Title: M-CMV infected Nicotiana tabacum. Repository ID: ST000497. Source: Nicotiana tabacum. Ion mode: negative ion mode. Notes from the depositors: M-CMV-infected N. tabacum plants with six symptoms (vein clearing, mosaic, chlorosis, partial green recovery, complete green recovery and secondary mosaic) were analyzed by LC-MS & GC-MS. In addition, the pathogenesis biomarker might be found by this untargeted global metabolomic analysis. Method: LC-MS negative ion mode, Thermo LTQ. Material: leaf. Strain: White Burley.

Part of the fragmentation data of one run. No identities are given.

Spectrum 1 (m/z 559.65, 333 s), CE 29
10–50 %: 428.41. > 50 %: 427.40.

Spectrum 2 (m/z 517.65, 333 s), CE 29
≤ 10 %: 341.44,487.32,488.54,517.50. 10–50 %: 386.46,428.53. > 50 %: 385.39,427.44.

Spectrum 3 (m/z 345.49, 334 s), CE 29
≤ 10 %: 332.30. 10–50 %: 314.30,331.30. > 50 %: 313.27.

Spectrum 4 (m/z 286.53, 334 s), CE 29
≤ 10 %: 174.13,175.02,196.88,205.21,223.12,243.17,265.37,268.22,269.13. 10–50 %: 240.38,266.50,267.37,286.50. > 50 %: 239.28.

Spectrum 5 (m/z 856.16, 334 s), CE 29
≤ 10 %: 285.27,722.38,733.80,765.10,778.70,792.66,794.19,794.89,838.88. 10–50 %: 695.42,721.57. > 50 %: 780.43.

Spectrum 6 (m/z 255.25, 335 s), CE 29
≤ 10 %: 238.30. 10–50 %: 237.26. > 50 %: 255.20.

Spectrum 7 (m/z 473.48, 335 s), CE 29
≤ 10 %: 206.08,267.12,268.26,401.40,416.30,443.30,444.44,459.36. 10–50 %: 205.05,457.42,458.35. > 50 %: 473.42.

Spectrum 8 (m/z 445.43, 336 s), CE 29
≤ 10 %: 295.34,332.37,428.51. 10–50 %: 191.04,314.34,331.30,415.35,416.38,427.43. > 50 %: 313.33.

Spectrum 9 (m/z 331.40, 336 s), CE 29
10–50 %: 314.27,331.25. > 50 %: 313.25.

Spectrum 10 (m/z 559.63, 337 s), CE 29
10–50 %: 428.50. > 50 %: 427.50.

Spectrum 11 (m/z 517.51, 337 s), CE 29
≤ 10 %: 341.39,384.51,487.32,517.42. 10–50 %: 386.39,428.46. > 50 %: 385.37,427.50.

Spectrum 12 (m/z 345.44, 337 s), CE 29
≤ 10 %: 332.37. 10–50 %: 314.32,331.24. > 50 %: 313.32.

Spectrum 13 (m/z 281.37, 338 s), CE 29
≤ 10 %: 94.99,148.72,166.61,221.05,221.81,236.31,245.08,251.97,261.49,262.24,264.39. > 50 %: 263.36,281.34.

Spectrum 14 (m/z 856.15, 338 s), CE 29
≤ 10 %: 695.54,765.62,779.81,792.58,794.56. 10–50 %: 721.64. > 50 %: 780.53.

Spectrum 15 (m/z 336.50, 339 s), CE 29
≤ 10 %: 181.31,265.39,289.47. 10–50 %: 223.14,227.02,281.29,291.17,293.31,303.13,315.25,320.46. > 50 %: 317.39,318.51,319.50.

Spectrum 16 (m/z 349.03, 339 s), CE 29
≤ 10 %: 287.19,314.29,317.43,330.57,331.38,333.54,335.27. 10–50 %: 304.56,315.40,334.29. > 50 %: 305.21,316.31.

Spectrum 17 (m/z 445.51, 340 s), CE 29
≤ 10 %: 295.24,332.38,428.42. 10–50 %: 190.98,314.36,331.35,415.44,416.46,427.33. > 50 %: 313.36.

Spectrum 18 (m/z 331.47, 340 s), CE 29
10–50 %: 314.27,331.30. > 50 %: 313.31.

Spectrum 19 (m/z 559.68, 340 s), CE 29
10–50 %: 428.42. > 50 %: 427.36.

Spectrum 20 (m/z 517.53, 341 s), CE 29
≤ 10 %: 341.44,487.38,517.52. 10–50 %: 386.47,428.52. > 50 %: 385.38,427.47.

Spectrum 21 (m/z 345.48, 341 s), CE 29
≤ 10 %: 332.28. 10–50 %: 314.29,331.20. > 50 %: 313.32.

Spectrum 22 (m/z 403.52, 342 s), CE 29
≤ 10 %: 332.36,385.32. 10–50 %: 148.83,314.45,331.25,388.33. > 50 %: 313.27,387.35.

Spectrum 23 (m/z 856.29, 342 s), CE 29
≤ 10 %: 285.19,707.47,722.56,735.84,778.61,792.53,793.91,794.71,795.87. 10–50 %: 695.49,721.56,779.97. > 50 %: 780.57.

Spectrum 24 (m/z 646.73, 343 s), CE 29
10–50 %: 263.16,364.59,391.54,406.43,598.86,614.73,615.74,617.92,628.68,629.72. > 50 %: 365.52,390.45,616.78,627.63.

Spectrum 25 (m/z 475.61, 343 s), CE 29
≤ 10 %: 221.09,311.32,328.42,341.32,342.36,444.43,445.44,446.49,475.45. 10–50 %: 327.42,386.42,459.44,460.44. > 50 %: 385.42.

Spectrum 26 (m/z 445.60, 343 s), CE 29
≤ 10 %: 295.27,332.44,428.34. 10–50 %: 190.95,314.34,331.35,415.44,416.39,427.42. > 50 %: 313.38.

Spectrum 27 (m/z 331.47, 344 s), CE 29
10–50 %: 314.24,331.35. > 50 %: 313.23.

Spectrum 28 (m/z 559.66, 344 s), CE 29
10–50 %: 428.44. > 50 %: 427.46.

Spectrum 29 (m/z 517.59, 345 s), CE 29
≤ 10 %: 341.31,487.48,517.50. 10–50 %: 386.42,428.48. > 50 %: 385.32,427.47.

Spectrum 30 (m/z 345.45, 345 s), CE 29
≤ 10 %: 332.34. 10–50 %: 314.28,331.36. > 50 %: 313.33.

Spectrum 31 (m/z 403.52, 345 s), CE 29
≤ 10 %: 332.46,385.39. 10–50 %: 148.88,314.42,331.37,388.34. > 50 %: 313.37,387.30.

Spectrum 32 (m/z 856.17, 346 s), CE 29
≤ 10 %: 536.57,707.44,733.38,734.60,765.45,778.01,779.32,793.76,794.90,809.21. 10–50 %: 695.65,721.67,792.60. > 50 %: 780.41.

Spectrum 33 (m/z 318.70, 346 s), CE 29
≤ 10 %: 286.11,297.46. 10–50 %: 299.47. > 50 %: 298.53,318.54.

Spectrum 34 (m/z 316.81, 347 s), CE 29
≤ 10 %: 285.33,298.19,299.14,303.38. > 50 %: 297.25.

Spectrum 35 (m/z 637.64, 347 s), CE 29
≤ 10 %: 319.62,604.97,605.87,606.80. 10–50 %: 317.51,506.36. > 50 %: 318.56,505.43.

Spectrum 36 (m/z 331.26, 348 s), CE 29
10–50 %: 314.34,331.31. > 50 %: 313.38.

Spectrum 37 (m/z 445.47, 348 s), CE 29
≤ 10 %: 295.22,332.27,428.45. 10–50 %: 190.88,314.40,331.33,415.39,416.52,427.40. > 50 %: 313.31.

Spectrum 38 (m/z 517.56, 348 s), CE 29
≤ 10 %: 341.41,517.43. 10–50 %: 386.38,428.56. > 50 %: 385.33,427.50.

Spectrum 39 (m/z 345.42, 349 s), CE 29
≤ 10 %: 332.29. 10–50 %: 314.26,331.20. > 50 %: 313.21.

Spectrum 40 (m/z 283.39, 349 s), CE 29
≤ 10 %: 210.98,239.22,263.25,268.08. 10–50 %: 266.29. > 50 %: 265.28,283.29.

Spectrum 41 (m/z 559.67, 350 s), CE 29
10–50 %: 428.42. > 50 %: 427.39.

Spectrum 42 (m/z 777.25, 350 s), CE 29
≤ 10 %: 328.56,330.26,641.55,645.66,757.85,761.82. 10–50 %: 329.26,331.42,464.33,642.58,643.74,644.68,759.54. > 50 %: 616.60.

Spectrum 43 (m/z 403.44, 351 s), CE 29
≤ 10 %: 332.50. 10–50 %: 148.87,314.29,331.35,388.30. > 50 %: 313.23,387.33.

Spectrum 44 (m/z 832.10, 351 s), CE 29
10–50 %: 700.74,742.77. > 50 %: 699.70,741.78.

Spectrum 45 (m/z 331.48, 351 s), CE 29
10–50 %: 314.28,331.31. > 50 %: 313.30.

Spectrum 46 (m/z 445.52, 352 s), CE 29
≤ 10 %: 295.26,332.31,428.54. 10–50 %: 190.97,314.28,331.25,415.32,416.45,427.43. > 50 %: 313.23.

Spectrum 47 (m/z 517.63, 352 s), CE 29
≤ 10 %: 341.53,487.40,501.43,517.58. 10–50 %: 386.47,428.39. > 50 %: 385.33,427.39.

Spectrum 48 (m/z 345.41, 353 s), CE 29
≤ 10 %: 332.25. 10–50 %: 314.39,331.30. > 50 %: 313.39.

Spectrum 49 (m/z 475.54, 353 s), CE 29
≤ 10 %: 311.34,327.42,328.40,341.29,342.21,445.35,446.39,460.39,475.35. 10–50 %: 221.08,386.38,459.46. > 50 %: 385.38.

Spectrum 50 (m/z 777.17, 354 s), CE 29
≤ 10 %: 760.77,761.68. 10–50 %: 285.19,328.77,330.48,331.33,464.40,642.05,642.89,644.87,759.79. > 50 %: 329.40,616.65,643.83.

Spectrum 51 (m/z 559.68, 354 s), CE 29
10–50 %: 428.41. > 50 %: 427.35.

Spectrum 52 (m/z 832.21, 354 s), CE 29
10–50 %: 742.77. > 50 %: 699.77,700.73,741.80.

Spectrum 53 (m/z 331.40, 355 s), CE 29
10–50 %: 314.28,331.19. > 50 %: 313.23.

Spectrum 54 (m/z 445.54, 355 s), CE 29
≤ 10 %: 295.29,332.44,428.44. 10–50 %: 190.95,314.31,331.38,415.37,416.37,427.48. > 50 %: 313.28.

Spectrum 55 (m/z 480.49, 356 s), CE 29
≤ 10 %: 421.46,423.48,437.45. 10–50 %: 408.58,410.44,425.33. > 50 %: 409.43,424.34.

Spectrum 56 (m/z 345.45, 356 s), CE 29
≤ 10 %: 332.36. 10–50 %: 314.22,331.29. > 50 %: 313.20.

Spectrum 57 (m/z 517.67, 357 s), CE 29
≤ 10 %: 281.30,341.33,487.46,488.42,501.48,517.49. 10–50 %: 386.38,428.45. > 50 %: 385.39,427.41.

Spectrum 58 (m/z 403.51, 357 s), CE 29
≤ 10 %: 332.30. 10–50 %: 148.89,314.33,331.27,388.38. > 50 %: 313.35,387.39.

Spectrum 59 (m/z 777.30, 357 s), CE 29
≤ 10 %: 285.42,331.35,465.53,641.73,760.81. 10–50 %: 330.25,464.50,642.69,644.63,757.65,759.70. > 50 %: 329.26,616.48,643.59.

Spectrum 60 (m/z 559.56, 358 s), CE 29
10–50 %: 428.43. > 50 %: 427.43.

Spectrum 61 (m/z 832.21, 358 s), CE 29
≤ 10 %: 697.57,756.67. > 50 %: 699.72,700.75,741.79,742.82.

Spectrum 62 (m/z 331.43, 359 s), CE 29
10–50 %: 314.37,331.29. > 50 %: 313.35.

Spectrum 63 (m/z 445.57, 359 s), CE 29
≤ 10 %: 192.00,295.35,332.29,428.49. 10–50 %: 190.99,314.27,331.30,415.44,416.50,427.41. > 50 %: 313.30.

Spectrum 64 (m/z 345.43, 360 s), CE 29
≤ 10 %: 332.29. 10–50 %: 314.32,331.23. > 50 %: 313.28.

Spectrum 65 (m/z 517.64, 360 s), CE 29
≤ 10 %: 341.39,487.60,517.45. 10–50 %: 386.40,428.53. > 50 %: 385.36,427.46.

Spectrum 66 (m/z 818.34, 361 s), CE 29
≤ 10 %: 327.37,329.47,506.49,508.50,687.77,727.81,728.80,743.64. 10–50 %: 671.64,698.61,741.59,742.62. > 50 %: 697.58,756.53.

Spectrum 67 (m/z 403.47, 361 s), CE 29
≤ 10 %: 332.34. 10–50 %: 148.92,314.37,331.28,388.40. > 50 %: 313.37,387.36.

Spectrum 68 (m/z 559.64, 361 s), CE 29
10–50 %: 428.45. > 50 %: 427.49.

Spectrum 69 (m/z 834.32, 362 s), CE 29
≤ 10 %: 672.61,702.87,744.90. 10–50 %: 671.59,698.61,699.69,700.80,701.80,741.57,742.76,743.78,757.74. > 50 %: 697.63,756.61.

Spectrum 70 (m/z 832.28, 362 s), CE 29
≤ 10 %: 671.52,770.67. 10–50 %: 697.62,700.79,742.84,756.52. > 50 %: 699.77,741.79.

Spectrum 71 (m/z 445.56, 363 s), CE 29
≤ 10 %: 295.27,332.42,428.52. 10–50 %: 190.98,314.37,331.28,415.41,416.37,427.44. > 50 %: 313.35.

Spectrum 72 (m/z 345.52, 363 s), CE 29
≤ 10 %: 332.24. 10–50 %: 314.31,331.33. > 50 %: 313.32.

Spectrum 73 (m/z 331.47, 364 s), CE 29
10–50 %: 314.32,331.24. > 50 %: 313.31.

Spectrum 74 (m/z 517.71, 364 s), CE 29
≤ 10 %: 341.45,487.47,501.54,517.36. 10–50 %: 386.38,428.40. > 50 %: 385.27,427.50.

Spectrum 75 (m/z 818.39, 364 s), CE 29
≤ 10 %: 283.13,327.30,329.23,506.49,727.83,728.79,743.70,801.79. 10–50 %: 671.45,698.51,741.72,742.70. > 50 %: 697.48,756.57.

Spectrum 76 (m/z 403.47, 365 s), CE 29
≤ 10 %: 332.44. 10–50 %: 149.02,314.27,331.40,388.39. > 50 %: 313.30,387.40.

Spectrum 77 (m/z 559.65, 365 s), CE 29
10–50 %: 428.48. > 50 %: 427.43.

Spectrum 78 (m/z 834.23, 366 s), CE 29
≤ 10 %: 672.59,699.90,701.87,702.96,741.67,743.81,744.89. 10–50 %: 671.61,698.69,700.83,742.76,757.62. > 50 %: 697.66,756.54.

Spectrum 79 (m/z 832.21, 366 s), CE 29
≤ 10 %: 671.47,698.70. 10–50 %: 697.47,756.58. > 50 %: 699.69,700.72,741.82,742.83.

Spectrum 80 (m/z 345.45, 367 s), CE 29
≤ 10 %: 332.29. 10–50 %: 314.29,331.34. > 50 %: 313.31.

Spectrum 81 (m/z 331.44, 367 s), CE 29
10–50 %: 314.23,331.35. > 50 %: 313.24.

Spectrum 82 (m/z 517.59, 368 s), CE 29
≤ 10 %: 341.39,487.48,488.61,517.63. 10–50 %: 386.44,428.56. > 50 %: 385.43,427.45.

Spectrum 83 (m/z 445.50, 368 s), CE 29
≤ 10 %: 295.31,332.41,428.39. 10–50 %: 191.03,314.34,331.35,415.48,416.44,427.47. > 50 %: 313.26.

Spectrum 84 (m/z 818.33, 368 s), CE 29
≤ 10 %: 283.25,671.08,687.56,728.76. 10–50 %: 327.17,506.53,671.77,698.55,727.77,741.48,742.59,743.64. > 50 %: 697.55,756.55.

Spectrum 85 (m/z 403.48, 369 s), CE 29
≤ 10 %: 332.40,385.40. 10–50 %: 148.98,314.38,331.28,388.39. > 50 %: 313.34,387.35.

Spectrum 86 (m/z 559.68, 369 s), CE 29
10–50 %: 428.42. > 50 %: 427.37.

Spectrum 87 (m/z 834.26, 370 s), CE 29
≤ 10 %: 672.59,702.83. 10–50 %: 671.54,698.59,699.91,700.82,701.78,741.74,742.78,743.83,755.96,757.58. > 50 %: 697.58,756.59.

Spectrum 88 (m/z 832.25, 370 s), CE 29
≤ 10 %: 697.63,756.57. 10–50 %: 700.89,742.86. > 50 %: 699.79,741.80.

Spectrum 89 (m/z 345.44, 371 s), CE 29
≤ 10 %: 332.38. 10–50 %: 314.26,331.32. > 50 %: 313.22.

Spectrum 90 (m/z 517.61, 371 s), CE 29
≤ 10 %: 341.43,487.37,517.50. 10–50 %: 386.40,428.46. > 50 %: 385.28,427.51.

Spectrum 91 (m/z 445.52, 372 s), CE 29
≤ 10 %: 295.39,332.32,428.55. 10–50 %: 191.04,314.22,331.36,415.42,416.42,427.50. > 50 %: 313.29.
